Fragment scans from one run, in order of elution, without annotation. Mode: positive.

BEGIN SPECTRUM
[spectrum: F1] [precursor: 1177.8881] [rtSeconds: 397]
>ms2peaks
357.280; I=100
358.283; I=25
375.290; I=18
785.593; I=12
786.596; I=7
339.268; I=5
376.294; I=5
END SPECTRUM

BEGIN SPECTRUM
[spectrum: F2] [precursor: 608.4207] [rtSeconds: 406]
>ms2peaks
357.279; I=100
449.261; I=46
358.284; I=32
431.244; I=19
467.270; I=15
450.262; I=10
412.273; I=9
359.291; I=8
163.150; I=7
135.115; I=7
147.119; I=6
247.172; I=5
END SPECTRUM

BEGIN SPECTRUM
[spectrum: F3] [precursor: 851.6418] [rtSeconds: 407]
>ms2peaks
357.280; I=100
358.283; I=28
441.335; I=20
339.270; I=8
423.326; I=7
442.340; I=6
177.164; I=6
459.345; I=6
395.331; I=5
189.165; I=5
END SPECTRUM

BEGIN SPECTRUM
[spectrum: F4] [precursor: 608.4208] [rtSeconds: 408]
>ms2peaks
357.279; I=100
449.261; I=46
358.285; I=26
467.270; I=21
431.244; I=17
450.261; I=12
413.238; I=7
468.277; I=7
215.181; I=7
229.085; I=6
447.241; I=6
403.271; I=6
195.138; I=5
357.202; I=5
107.085; I=5
432.248; I=5
412.273; I=5
275.203; I=5
END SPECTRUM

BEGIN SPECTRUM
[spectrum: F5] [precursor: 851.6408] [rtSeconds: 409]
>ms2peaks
357.280; I=100
441.338; I=39
358.284; I=36
459.349; I=20
177.163; I=20
423.323; I=17
233.154; I=11
442.344; I=11
460.346; I=9
359.287; I=9
425.343; I=9
395.335; I=8
189.163; I=8
247.168; I=7
415.286; I=7
424.332; I=7
229.196; I=6
339.272; I=6
END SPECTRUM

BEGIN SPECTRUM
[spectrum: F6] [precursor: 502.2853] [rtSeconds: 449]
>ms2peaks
451.274; I=100
433.264; I=62
452.278; I=26
415.253; I=20
434.267; I=14
397.244; I=8
453.275; I=7
416.258; I=6
END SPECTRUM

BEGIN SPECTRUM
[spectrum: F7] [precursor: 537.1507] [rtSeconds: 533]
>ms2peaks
535.270; I=100
355.070; I=29
285.012; I=23
282.279; I=16
299.060; I=14
223.065; I=13
507.271; I=9
497.284; I=7
300.289; I=6
357.069; I=6
225.049; I=6
498.282; I=6
449.222; I=5
299.307; I=5
447.221; I=5
286.009; I=5
356.072; I=5
END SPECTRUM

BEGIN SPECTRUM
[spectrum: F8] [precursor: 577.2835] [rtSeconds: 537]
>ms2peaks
577.278; I=100
574.398; I=4
504.247; I=4
519.273; I=3
END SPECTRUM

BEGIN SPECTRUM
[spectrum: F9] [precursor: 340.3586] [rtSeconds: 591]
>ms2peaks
340.359; I=100
88.076; I=16
END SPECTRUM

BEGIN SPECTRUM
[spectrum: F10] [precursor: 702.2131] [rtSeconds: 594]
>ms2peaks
355.071; I=100
359.030; I=56
223.065; I=51
299.062; I=45
285.010; I=43
356.068; I=32
371.101; I=26
429.090; I=22
357.069; I=20
360.029; I=17
225.045; I=16
300.061; I=16
698.955; I=14
361.026; I=12
224.066; I=12
297.080; I=11
445.125; I=11
167.055; I=11
END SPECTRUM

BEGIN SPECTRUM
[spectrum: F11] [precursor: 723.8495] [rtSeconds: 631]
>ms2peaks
117.091; I=100
389.252; I=86
506.335; I=68
438.290; I=64
525.355; I=63
505.337; I=62
190.905; I=59
679.457; I=56
721.474; I=56
563.380; I=55
233.178; I=52
447.297; I=52
554.375; I=48
99.080; I=47
380.250; I=47
583.407; I=47
612.417; I=45
438.795; I=43
END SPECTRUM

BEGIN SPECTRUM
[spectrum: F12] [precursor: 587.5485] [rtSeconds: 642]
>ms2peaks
587.549; I=100
421.221; I=2
END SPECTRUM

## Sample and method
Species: Rattus norvegicus
MS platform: impact
Material: cecal content
Method: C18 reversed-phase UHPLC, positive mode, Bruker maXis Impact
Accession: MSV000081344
